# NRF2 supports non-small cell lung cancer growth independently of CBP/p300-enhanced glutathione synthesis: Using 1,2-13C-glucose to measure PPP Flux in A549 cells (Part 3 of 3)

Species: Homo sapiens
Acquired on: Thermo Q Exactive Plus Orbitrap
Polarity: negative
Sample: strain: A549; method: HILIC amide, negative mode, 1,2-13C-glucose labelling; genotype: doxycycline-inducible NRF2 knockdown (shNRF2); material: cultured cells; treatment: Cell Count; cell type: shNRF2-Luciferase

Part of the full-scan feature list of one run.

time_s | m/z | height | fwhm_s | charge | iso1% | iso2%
439 | 135.020 | 3.9e5 | 3 | - | - | -
439 | 119.034 | 3.9e5 | 1 | - | - | -
440 | 61.017 | 5.1e6 | 2 | - | - | -
440 | 135.020 | 3.3e5 | 1 | - | - | -
441 | 88.039 | 3.7e6 | 4 | - | - | -
441 | 96.968 | 2.2e6 | 5 | - | - | -
441 | 84.950 | 1.4e6 | 5 | - | - | -
442 | 114.055 | 1.5e6 | 4 | - | - | -
442 | 135.020 | 3.7e5 | 2 | - | - | -
442 | 142.019 | 8.3e5 | 79 | - | - | -
442 | 119.034 | 4.6e5 | 2 | - | - | -
442 | 88.039 | 3.6e6 | 1 | - | - | -
442 | 134.046 | 2.5e6 | 14 | - | - | -
442 | 116.071 | 8.8e5 | 11 | - | - | -
443 | 88.039 | 3.5e6 | 1 | - | - | -
443 | 133.013 | 2.8e6 | 14 | - | - | -
443 | 112.050 | 2.1e6 | 3 | - | - | -
443 | 135.020 | 3.7e5 | 1 | - | - | -
444 | 116.927 | 5.0e6 | 8 | - | - | -
444 | 134.046 | 2.3e6 | 1 | - | - | -
444 | 119.034 | 4.4e5 | 2 | - | - | -
446 | 82.953 | 3.9e6 | 9 | - | - | -
446 | 84.950 | 1.6e6 | 3 | - | - | -
446 | 114.055 | 1.5e6 | 4 | - | - | -
446 | 135.020 | 4.4e5 | 3 | - | - | -
447 | 96.968 | 2.1e6 | 4 | - | - | -
447 | 119.034 | 4.9e5 | 8 | - | - | -
447 | 101.023 | 4.4e5 | 55 | - | - | -
447 | 82.953 | 4.1e6 | 9 | - | - | -
448 | 111.019 | 1.0e6 | 11 | - | - | -
448 | 135.020 | 4.4e5 | 2 | - | - | -
448 | 88.039 | 3.8e6 | 7 | - | - | -
448 | 112.050 | 2.0e6 | 17 | - | - | -
448 | 89.023 | 1.9e6 | 2 | - | - | -
448 | 117.018 | 3.4e5 | 110 | - | - | -
449 | 90.046 | 3.3e5 | 10 | - | - | -
449 | 134.046 | 2.5e6 | 5 | - | - | -
449 | 135.020 | 4.8e5 | 2 | - | - | -
450 | 91.030 | 1.2e6 | 61 | - | - | -
450 | 116.927 | 4.7e6 | 9 | - | - | -
451 | 61.017 | 5.1e6 | 1 | - | - | -
451 | 114.055 | 1.5e6 | 20 | - | - | -
452 | 111.019 | 1.0e6 | 8 | - | - | -
452 | 133.013 | 3.3e6 | 8 | - | - | -
453 | 89.023 | 2.2e6 | 27 | - | - | -
453 | 135.020 | 4.9e5 | 3 | - | - | -
453 | 119.016 | 8.5e5 | 2 | 1 | 5 | -
454 | 61.987 | 5.1e6 | 1 | - | - | -
454 | 133.013 | 3.6e6 | 5 | - | - | -
454 | 121.028 | 5.2e5 | 13 | - | - | -
455 | 119.034 | 4.4e5 | 2 | - | - | -
457 | 82.953 | 4.1e6 | 2 | - | - | -
457 | 134.046 | 2.2e6 | 3 | - | - | -
457 | 116.071 | 7.3e5 | 67 | - | - | -
457 | 96.968 | 2.0e6 | 17 | - | - | -
458 | 61.987 | 5.1e6 | 4 | - | - | -
458 | 119.034 | 4.8e5 | 3 | - | - | -
458 | 119.016 | 9.2e5 | 6 | - | - | -
458 | 82.953 | 4.1e6 | 2 | - | - | -
458 | 134.046 | 2.3e6 | 1 | - | - | -
460 | 61.987 | 5.2e6 | 3 | - | - | -
460 | 116.927 | 4.3e6 | 2 | - | - | -
460 | 88.039 | 3.3e6 | 8 | - | - | -
460 | 134.046 | 2.2e6 | 2 | - | - | -
460 | 115.039 | 5.2e5 | 8 | - | - | -
461 | 119.034 | 4.2e5 | 2 | - | - | -
461 | 116.927 | 4.3e6 | 2 | - | - | -
461 | 112.050 | 1.8e6 | 9 | - | - | -
461 | 135.020 | 5.9e5 | 8 | - | - | -
462 | 133.013 | 3.9e6 | 5 | - | - | -
462 | 119.016 | 8.5e5 | 2 | - | - | -
462 | 119.034 | 5.1e5 | 4 | - | - | -
463 | 61.987 | 5.1e6 | 3 | - | - | -
463 | 82.953 | 4.1e6 | 6 | - | - | -
464 | 61.987 | 4.9e6 | 1 | - | - | -
466 | 61.987 | 5.0e6 | 3 | - | - | -
467 | 142.019 | 8.0e5 | 46 | - | - | -
467 | 119.034 | 4.5e5 | 4 | - | - | -
467 | 134.046 | 2.4e6 | 12 | - | - | -
467 | 84.950 | 1.5e6 | 22 | - | - | -
468 | 82.953 | 4.2e6 | 4 | - | - | -
468 | 133.013 | 4.1e6 | 6 | - | - | -
468 | 119.016 | 8.8e5 | 5 | - | - | -
469 | 61.017 | 5.2e6 | 2 | - | - | -
470 | 133.013 | 4.0e6 | 2 | - | - | -
470 | 117.928 | 4.8e5 | 86 | - | - | -
471 | 111.019 | 1.0e6 | 17 | - | - | -
471 | 88.039 | 3.2e6 | 9 | - | - | -
471 | 112.050 | 1.7e6 | 7 | - | - | -
472 | 119.016 | 8.2e5 | 2 | - | - | -
472 | 135.020 | 6.3e5 | 28 | - | - | -
473 | 61.987 | 4.8e6 | 8 | - | - | -
473 | 133.013 | 4.2e6 | 7 | - | - | -
473 | 96.968 | 2.0e6 | 9 | - | - | -
474 | 82.953 | 4.1e6 | 3 | - | - | -
474 | 119.016 | 8.3e5 | 3 | - | - | -
474 | 119.034 | 5.0e5 | 5 | - | - | -
477 | 61.017 | 4.9e6 | 1 | - | - | -
477 | 121.028 | 5.4e5 | 29 | - | - | -
477 | 119.034 | 5.0e5 | 3 | - | - | -
478 | 111.019 | 1.0e6 | 4 | - | - | -
478 | 119.016 | 8.6e5 | 2 | - | - | -
478 | 119.034 | 4.8e5 | 1 | - | - | -
479 | 61.017 | 5.0e6 | 2 | - | - | -
479 | 96.968 | 1.8e6 | 3 | - | - | -
479 | 82.953 | 4.2e6 | 2 | - | - | -
479 | 88.039 | 3.0e6 | 8 | - | - | -
480 | 61.017 | 5.1e6 | 2 | - | - | -
480 | 112.050 | 1.6e6 | 28 | - | - | -
480 | 61.987 | 4.7e6 | 4 | - | - | -
480 | 114.055 | 1.3e6 | 6 | - | - | -
481 | 168.989 | 2.9e6 | 30 | - | - | -
481 | 111.019 | 9.6e5 | 2 | - | - | -
482 | 119.016 | 8.6e5 | 7 | - | - | -
482 | 119.034 | 4.9e5 | 4 | - | - | -
484 | 82.953 | 4.1e6 | 4 | - | - | -
484 | 134.046 | 2.1e6 | 30 | - | - | -
484 | 84.950 | 1.5e6 | 17 | - | - | -
485 | 61.987 | 4.7e6 | 2 | - | - | -
485 | 89.023 | 2.2e6 | 7 | - | - | -
485 | 112.984 | 4.5e5 | 31 | - | - | -
485 | 96.968 | 1.8e6 | 18 | - | - | -
485 | 119.034 | 5.5e5 | 3 | - | - | -
486 | 61.987 | 4.5e6 | 3 | - | - | -
486 | 119.016 | 8.4e5 | 3 | - | - | -
486 | 114.055 | 1.2e6 | 24 | - | - | -
488 | 88.039 | 2.8e6 | 13 | - | - | -
488 | 111.019 | 1.1e6 | 16 | - | - | -
488 | 84.950 | 1.5e6 | 2 | - | - | -
488 | 61.017 | 5.2e6 | 2 | - | - | -
488 | 119.034 | 5.4e5 | 6 | - | - | -
489 | 61.987 | 4.5e6 | 2 | - | - | -
490 | 130.086 | 1.3e6 | 4 | - | - | -
490 | 119.016 | 8.3e5 | 2 | - | - | -
492 | 135.020 | 6.1e5 | 5 | - | - | -
493 | 61.987 | 4.4e6 | 2 | - | - | -
493 | 82.953 | 3.8e6 | 2 | - | - | -
493 | 119.016 | 8.3e5 | 8 | - | - | -
495 | 82.953 | 4.0e6 | 5 | - | - | -
495 | 130.086 | 1.2e6 | 6 | - | - | -
496 | 61.017 | 5.2e6 | 1 | - | - | -
496 | 119.034 | 5.0e5 | 4 | - | - | -
496 | 61.987 | 4.4e6 | 3 | - | - | -
496 | 121.028 | 5.5e5 | 41 | - | - | -
496 | 141.018 | 3.5e5 | 2 | - | - | -
497 | 119.034 | 4.6e5 | 2 | - | - | -
497 | 133.013 | 4.3e6 | 6 | - | - | -
497 | 82.953 | 4.1e6 | 2 | - | - | -
497 | 202.987 | 3.9e5 | 296 | - | - | -
498 | 89.023 | 2.1e6 | 10 | - | - | -
498 | 115.003 | 5.3e5 | 69 | - | - | -
499 | 84.950 | 1.5e6 | 11 | - | - | -
499 | 119.034 | 4.8e5 | 4 | - | - | -
499 | 61.987 | 4.6e6 | 3 | - | - | -
499 | 61.017 | 5.0e6 | 1 | - | - | -
500 | 89.023 | 2.0e6 | 1 | - | - | -
500 | 82.953 | 4.2e6 | 3 | - | - | -
500 | 96.968 | 1.7e6 | 5 | - | - | -
500 | 130.086 | 1.2e6 | 2 | - | - | -
501 | 61.017 | 5.0e6 | 1 | - | - | -
502 | 89.023 | 2.0e6 | 2 | - | - | -
503 | 88.039 | 2.8e6 | 5 | - | - | -
503 | 130.086 | 1.2e6 | 28 | - | - | -
503 | 111.019 | 1.2e6 | 7 | - | - | -
503 | 119.016 | 8.5e5 | 3 | - | - | -
503 | 119.034 | 5.1e5 | 13 | - | - | -
504 | 61.987 | 4.5e6 | 2 | - | - | -
504 | 61.017 | 5.1e6 | 2 | - | - | -
505 | 60.017 | 3.7e5 | 1 | - | - | -
506 | 61.987 | 4.5e6 | 2 | - | - | -
506 | 82.953 | 4.3e6 | 4 | - | - | -
506 | 111.019 | 1.0e6 | 1 | - | - | -
506 | 88.039 | 2.7e6 | 4 | - | - | -
506 | 112.050 | 1.3e6 | 3 | - | - | -
506 | 119.016 | 8.2e5 | 5 | - | - | -
507 | 61.987 | 4.6e6 | 2 | - | - | -
507 | 96.968 | 1.7e6 | 8 | - | - | -
507 | 133.013 | 4.5e6 | 3 | - | - | -
507 | 84.950 | 1.5e6 | 9 | - | - | -
508 | 112.984 | 4.4e5 | 76 | - | - | -
509 | 61.987 | 4.5e6 | 4 | - | - | -
509 | 114.055 | 1.1e6 | 19 | - | - | -
510 | 111.019 | 1.1e6 | 9 | - | - | -
510 | 119.016 | 8.2e5 | 2 | - | - | -
510 | 82.953 | 4.3e6 | 3 | - | - | -
510 | 61.017 | 5.2e6 | 2 | - | - | -
510 | 133.013 | 4.4e6 | 3 | - | - | -
511 | 82.953 | 4.2e6 | 2 | - | - | -
511 | 88.039 | 2.5e6 | 6 | - | - | -
511 | 134.046 | 2.0e6 | 15 | - | - | -
511 | 112.050 | 1.3e6 | 72 | - | - | -
512 | 61.017 | 5.1e6 | 2 | - | - | -
513 | 129.055 | 4.8e5 | 133 | - | - | -
514 | 96.968 | 1.7e6 | 3 | - | - | -
514 | 82.953 | 4.1e6 | 2 | - | - | -
517 | 133.013 | 4.7e6 | 14 | - | - | -
517 | 96.968 | 1.7e6 | 22 | - | - | -
517 | 119.016 | 8.2e5 | 3 | 1 | 6 | -
517 | 119.034 | 4.5e5 | 2 | - | - | -
517 | 82.953 | 4.3e6 | 4 | - | - | -
519 | 119.034 | 5.1e5 | 2 | - | - | -
519 | 111.019 | 1.0e6 | 4 | - | - | -
519 | 61.987 | 4.4e6 | 1 | - | - | -
520 | 119.034 | 4.9e5 | 2 | - | - | -
521 | 134.046 | 1.9e6 | 2 | - | - | -
522 | 82.953 | 4.1e6 | 2 | - | - | -
522 | 61.987 | 4.5e6 | 3 | - | - | -
522 | 134.046 | 1.8e6 | 2 | - | - | -
522 | 119.034 | 5.0e5 | 2 | - | - | -
523 | 88.039 | 2.5e6 | 7 | - | - | -
523 | 61.987 | 4.3e6 | 1 | - | - | -
524 | 61.987 | 4.3e6 | 2 | - | - | -
525 | 111.019 | 1.0e6 | 2 | - | - | -
526 | 84.950 | 1.6e6 | 23 | - | - | -
526 | 82.953 | 4.3e6 | 2 | - | - | -
526 | 88.039 | 2.4e6 | 1 | - | - | -
526 | 134.046 | 1.8e6 | 4 | - | - | -
527 | 111.019 | 1.0e6 | 2 | - | - | -
527 | 116.927 | 3.1e6 | 2 | - | - | -
528 | 134.046 | 1.7e6 | 2 | - | - | -
528 | 116.927 | 3.0e6 | 3 | - | - | -
529 | 61.017 | 5.0e6 | 1 | - | - | -
530 | 61.987 | 4.2e6 | 1 | - | - | -
530 | 111.019 | 1.1e6 | 1 | - | - | -
531 | 82.953 | 4.4e6 | 3 | - | - | -
532 | 119.034 | 5.0e5 | 9 | - | - | -
532 | 61.987 | 4.4e6 | 3 | - | - | -
532 | 119.016 | 8.0e5 | 3 | - | - | -
532 | 89.023 | 2.1e6 | 16 | - | - | -
532 | 84.950 | 1.5e6 | 6 | - | - | -
532 | 91.030 | 1.1e6 | 52 | - | - | -
533 | 133.013 | 4.8e6 | 13 | - | - | -
533 | 82.953 | 4.3e6 | 3 | - | - | -
533 | 116.927 | 3.1e6 | 31 | - | - | -
533 | 130.086 | 1.0e6 | 4 | - | - | -
533 | 88.039 | 2.4e6 | 5 | - | - | -
534 | 61.017 | 5.2e6 | 1 | - | - | -
534 | 89.023 | 2.1e6 | 4 | - | - | -
535 | 82.953 | 4.0e6 | 1 | - | - | -
535 | 134.046 | 1.9e6 | 22 | - | - | -
536 | 61.017 | 5.2e6 | 2 | - | - | -
537 | 61.987 | 4.1e6 | 3 | - | - | -
537 | 88.039 | 2.2e6 | 2 | - | - | -
537 | 130.086 | 9.3e5 | 5 | - | - | -
537 | 119.034 | 4.8e5 | 3 | - | - | -
537 | 61.987 | 4.3e6 | 4 | - | - | -
538 | 121.028 | 5.2e5 | 42 | - | - | -
538 | 82.953 | 4.3e6 | 1 | - | - | -
538 | 89.023 | 2.1e6 | 9 | - | - | -
538 | 119.034 | 4.6e5 | 1 | - | - | -
539 | 119.016 | 8.2e5 | 6 | - | - | -
539 | 119.034 | 4.9e5 | 1 | - | - | -
540 | 82.953 | 4.2e6 | 3 | - | - | -
540 | 116.071 | 4.1e5 | 17 | - | - | -
541 | 119.034 | 5.0e5 | 5 | - | - | -
542 | 88.039 | 2.5e6 | 6 | - | - | -
542 | 134.017 | 5.2e5 | 106 | - | - | -
542 | 157.086 | 3.6e5 | 80 | - | - | -
543 | 82.953 | 4.3e6 | 3 | - | - | -
544 | 141.019 | 3.4e5 | 1 | - | - | -
544 | 88.039 | 2.2e6 | 3 | - | - | -
545 | 61.987 | 4.0e6 | 2 | - | - | -
545 | 119.016 | 7.8e5 | 2 | - | - | -
546 | 142.019 | 6.8e5 | 43 | - | - | -
547 | 133.013 | 5.0e6 | 9 | - | - | -
547 | 119.016 | 8.2e5 | 3 | - | - | -
548 | 82.953 | 4.2e6 | 2 | - | - | -
548 | 119.034 | 5.3e5 | 4 | - | - | -
548 | 84.950 | 1.6e6 | 13 | - | - | -
549 | 111.019 | 1.1e6 | 21 | - | - | -
550 | 88.039 | 2.3e6 | 4 | - | - | -
550 | 130.086 | 9.5e5 | 19 | - | - | -
550 | 115.003 | 5.3e5 | 54 | - | - | -
551 | 61.987 | 4.2e6 | 2 | - | - | -
551 | 119.016 | 8.0e5 | 2 | - | - | -
551 | 111.019 | 1.1e6 | 6 | - | - | -
552 | 96.968 | 1.6e6 | 15 | - | - | -
552 | 119.034 | 4.8e5 | 5 | - | - | -
552 | 82.953 | 4.1e6 | 2 | - | - | -
552 | 142.019 | 6.4e5 | 8 | - | - | -
552 | 123.901 | 5.1e5 | 269 | - | - | -
553 | 84.950 | 1.5e6 | 5 | - | - | -
553 | 119.016 | 8.1e5 | 2 | - | - | -
553 | 61.987 | 4.2e6 | 2 | - | - | -
553 | 82.953 | 4.1e6 | 1 | - | - | -
553 | 134.017 | 5.8e5 | 8 | - | - | -
554 | 114.055 | 9.0e5 | 7 | - | - | -
555 | 82.953 | 4.3e6 | 1 | - | - | -
555 | 88.039 | 2.2e6 | 5 | - | - | -
555 | 134.046 | 1.7e6 | 6 | - | - | -
555 | 96.968 | 1.6e6 | 21 | - | - | -
555 | 117.018 | 3.4e5 | 112 | - | - | -
556 | 119.034 | 5.1e5 | 2 | - | - | -
556 | 61.987 | 4.1e6 | 4 | - | - | -
556 | 82.953 | 4.1e6 | 2 | - | - | -
556 | 61.017 | 5.0e6 | 2 | - | - | -
557 | 84.950 | 1.5e6 | 3 | - | - | -
557 | 82.953 | 3.8e6 | 2 | - | - | -
557 | 111.019 | 1.1e6 | 1 | - | - | -
559 | 84.950 | 1.4e6 | 1 | - | - | -
559 | 61.987 | 4.1e6 | 1 | - | - | -
559 | 111.019 | 1.0e6 | 2 | - | - | -
559 | 135.020 | 8.3e5 | 88 | - | - | -
560 | 119.016 | 8.4e5 | 2 | - | - | -
560 | 82.953 | 4.5e6 | 2 | - | - | -
560 | 61.987 | 4.3e6 | 1 | - | - | -
560 | 88.039 | 2.1e6 | 2 | - | - | -
560 | 134.016 | 5.7e5 | 4 | - | - | -
560 | 111.019 | 1.1e6 | 2 | - | - | -
561 | 61.987 | 4.0e6 | 2 | - | - | -
561 | 89.023 | 1.8e6 | 1 | - | - | -
562 | 82.953 | 4.1e6 | 2 | - | - | -
563 | 61.987 | 3.9e6 | 1 | - | - | -
563 | 111.019 | 1.1e6 | 2 | - | - | -
563 | 114.055 | 9.1e5 | 150 | - | - | -
563 | 61.987 | 4.1e6 | 3 | - | - | -
564 | 88.039 | 2.2e6 | 10 | - | - | -
564 | 179.037 | 3.9e5 | 86 | - | - | -
564 | 84.950 | 1.5e6 | 9 | - | - | -
564 | 119.016 | 8.5e5 | 9 | - | - | -
564 | 134.017 | 5.7e5 | 31 | - | - | -
567 | 116.071 | 3.7e5 | 98 | - | - | -
567 | 61.017 | 4.9e6 | 1 | - | - | -
568 | 82.953 | 4.2e6 | 6 | - | - | -
568 | 154.946 | 1.5e6 | 309 | - | - | -
568 | 91.030 | 1.1e6 | 81 | - | - | -
568 | 115.003 | 5.3e5 | 7 | - | - | -
569 | 82.953 | 4.1e6 | 2 | - | - | -
569 | 111.019 | 1.2e6 | 2 | - | - | -
570 | 130.086 | 8.0e5 | 3 | - | - | -
571 | 82.953 | 4.3e6 | 5 | - | - | -
571 | 115.002 | 5.2e5 | 4 | - | - | -
572 | 157.086 | 3.7e5 | 64 | - | - | -
573 | 61.987 | 3.9e6 | 4 | - | - | -
573 | 89.023 | 2.2e6 | 40 | - | - | -
573 | 88.039 | 2.0e6 | 3 | - | - | -
574 | 61.987 | 3.8e6 | 3 | - | - | -
575 | 88.039 | 1.9e6 | 1 | - | - | -
575 | 119.034 | 5.7e5 | 21 | - | - | -
576 | 88.039 | 2.2e6 | 10 | - | - | -
576 | 82.953 | 4.2e6 | 1 | - | - | -
577 | 116.927 | 2.3e6 | 3 | - | - | -
577 | 61.987 | 3.8e6 | 1 | - | - | -
578 | 61.017 | 5.1e6 | 2 | - | - | -
578 | 119.016 | 7.8e5 | 3 | 1 | 4 | -
578 | 111.019 | 1.1e6 | 3 | - | - | -
578 | 130.086 | 8.0e5 | 20 | - | - | -
579 | 119.016 | 7.7e5 | 4 | - | - | -
579 | 119.034 | 5.4e5 | 14 | - | - | -
579 | 133.013 | 5.0e6 | 19 | - | - | -
579 | 82.953 | 4.1e6 | 3 | - | - | -
579 | 134.046 | 1.7e6 | 5 | - | - | -
579 | 84.950 | 1.5e6 | 11 | - | - | -
580 | 82.953 | 4.0e6 | 1 | - | - | -
580 | 61.987 | 3.9e6 | 5 | - | - | -
581 | 111.019 | 1.1e6 | 3 | - | - | -
582 | 116.927 | 2.3e6 | 5 | - | - | -
582 | 115.002 | 5.6e5 | 15 | - | - | -
583 | 116.927 | 2.1e6 | 1 | - | - | -
584 | 134.046 | 1.6e6 | 3 | - | - | -
584 | 135.020 | 7.5e5 | 23 | - | - | -
585 | 116.927 | 2.1e6 | 2 | - | - | -
586 | 96.968 | 1.5e6 | 2 | - | - | -
586 | 112.984 | 4.0e5 | 33 | - | - | -
586 | 82.953 | 4.4e6 | 4 | - | - | -
586 | 116.927 | 2.2e6 | 5 | - | - | -
586 | 61.987 | 3.8e6 | 3 | - | - | -
587 | 142.019 | 6.7e5 | 23 | - | - | -
588 | 61.017 | 5.2e6 | 1 | - | - | -
588 | 88.039 | 1.9e6 | 3 | - | - | -
588 | 134.046 | 1.5e6 | 4 | - | - | -
588 | 119.016 | 8.1e5 | 7 | - | - | -
589 | 111.019 | 1.1e6 | 8 | - | - | -
589 | 61.017 | 4.9e6 | 1 | - | - | -
590 | 96.968 | 1.4e6 | 20 | - | - | -
590 | 82.953 | 4.3e6 | 2 | - | - | -
591 | 119.016 | 7.3e5 | 2 | - | - | -
591 | 88.039 | 1.9e6 | 10 | - | - | -
591 | 82.953 | 4.2e6 | 2 | - | - | -
591 | 61.987 | 3.7e6 | 4 | - | - | -
591 | 134.046 | 1.6e6 | 10 | - | - | -
591 | 193.026 | 4.0e5 | 264 | - | - | -
592 | 119.016 | 7.5e5 | 1 | - | - | -
593 | 61.987 | 3.6e6 | 3 | - | - | -
593 | 119.034 | 5.1e5 | 4 | - | - | -
595 | 129.055 | 4.2e5 | 13 | - | - | -
595 | 82.953 | 4.2e6 | 3 | - | - | -
595 | 61.017 | 5.0e6 | 2 | - | - | -
597 | 111.019 | 1.1e6 | 5 | - | - | -
597 | 61.017 | 5.1e6 | 1 | - | - | -
597 | 82.953 | 4.2e6 | 2 | - | - | -
597 | 84.950 | 1.5e6 | 16 | - | - | -
598 | 61.017 | 5.2e6 | 1 | - | - | -
598 | 61.987 | 3.7e6 | 4 | - | - | -
598 | 119.016 | 8.1e5 | 9 | - | - | -
599 | 111.019 | 1.1e6 | 3 | - | - | -
600 | 119.034 | 5.1e5 | 5 | - | - | -
601 | 61.017 | 5.1e6 | 2 | - | - | -
601 | 61.987 | 3.6e6 | 2 | - | - | -
602 | 82.953 | 4.2e6 | 1 | - | - | -
